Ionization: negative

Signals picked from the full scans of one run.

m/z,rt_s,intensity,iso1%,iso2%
981.791,988,4.8e1,-,-
125.930,988,4.1e1,-,-
368.981,988,1.1e1,-,-
805.622,989,5.2e1,-,-
846.603,989,3.5e1,-,-
803.541,989,1.8e1,-,-
740.350,989,4.5e1,-,-
452.336,989,3.3e1,-,-
888.701,989,2.5e1,-,-
904.666,989,2.3e1,-,-
1065.746,989,1.6e1,-,-
293.181,990,4.3e1,-,-
846.619,990,3.7e1,-,-
201.864,990,3.5e1,-,-
759.602,990,2.4e1,-,-
832.637,990,1.4e1,-,-
1047.784,990,3.3e1,-,-
485.277,990,3.3e1,45,-
1101.820,990,2.1e1,-,-
1161.869,990,1.5e1,-,-
169.877,990,1.3e1,-,-
1121.865,991,4.9e1,-,-
144.925,991,3.2e1,-,-
1211.894,991,2.1e1,59,-
184.865,992,2.4e1,-,-
523.344,992,3.9e1,-,-
686.504,992,3.8e1,-,-
656.477,992,2.0e1,-,-
1167.860,992,1.9e1,-,-
1033.777,993,2.4e1,-,-
931.670,993,1.6e1,-,-
437.346,993,4.8e1,-,-
113.926,993,4.2e1,-,-
640.407,993,1.8e1,-,-
1239.895,993,1.3e1,-,-
985.792,993,1.3e1,-,-
925.216,994,2.6e1,-,-
953.794,994,2.3e1,-,-
1225.880,994,1.6e1,-,-
740.340,994,5.8e1,-,-
614.466,994,5.7e1,-,-
144.928,994,3.4e1,-,-
807.635,994,2.1e1,-,-
640.419,994,1.6e1,-,-
575.040,995,2.3e1,-,-
1162.855,995,2.1e1,-,-
911.737,995,1.3e1,-,-
756.321,995,1.0e1,-,-
437.338,995,4.4e1,-,-
1167.826,995,2.3e1,-,-
1033.817,995,1.8e1,-,-
118.930,995,1.3e1,-,-
553.244,996,3.2e1,-,-
705.481,996,2.5e1,-,-
931.697,996,1.6e1,-,-
1048.761,996,3.2e1,-,-
707.465,997,4.0e1,-,-
916.680,997,3.1e1,-,-
925.662,997,2.4e1,-,-
201.860,998,2.9e1,-,-
1115.805,998,1.6e1,-,-
806.632,998,3.7e1,-,-
657.403,998,3.2e1,-,-
686.512,998,3.1e1,-,-
832.619,998,2.5e1,-,-
713.178,998,2.4e1,-,-
1117.858,998,2.1e1,-,-
1240.910,998,1.8e1,-,-
1128.816,998,1.6e1,-,-
1237.913,998,1.3e1,-,-
1077.830,998,1.3e1,-,-
904.679,999,3.9e1,-,-
982.783,999,2.5e1,-,-
1023.759,999,1.1e1,-,-
712.504,999,5.2e1,-,-
466.342,999,4.3e1,-,-
997.769,999,2.9e1,-,-
968.800,999,2.8e1,-,-
1035.776,999,2.1e1,-,-
1078.814,999,2.0e1,-,-
1311.989,999,1.4e1,-,-
1100.782,999,9.1e0,-,-
1197.890,1000,2.3e1,-,-
136.890,1000,1.2e1,-,-
656.507,1000,1.9e1,-,-
1061.780,1000,1.7e1,-,-
1155.807,1000,1.3e1,-,-
1178.837,1000,1.0e1,-,-
293.180,1001,5.1e1,-,-
713.495,1001,3.8e1,-,-
114.934,1001,2.5e1,-,-
1239.838,1001,1.7e1,-,-
834.623,1001,1.6e1,-,-
1351.970,1001,1.5e1,-,-
263.174,1001,1.3e1,-,-
759.604,1001,3.3e1,-,-
482.348,1001,1.2e1,-,-
1135.853,1002,6.7e1,-,-
117.924,1002,5.0e1,-,-
832.645,1002,2.8e1,-,-
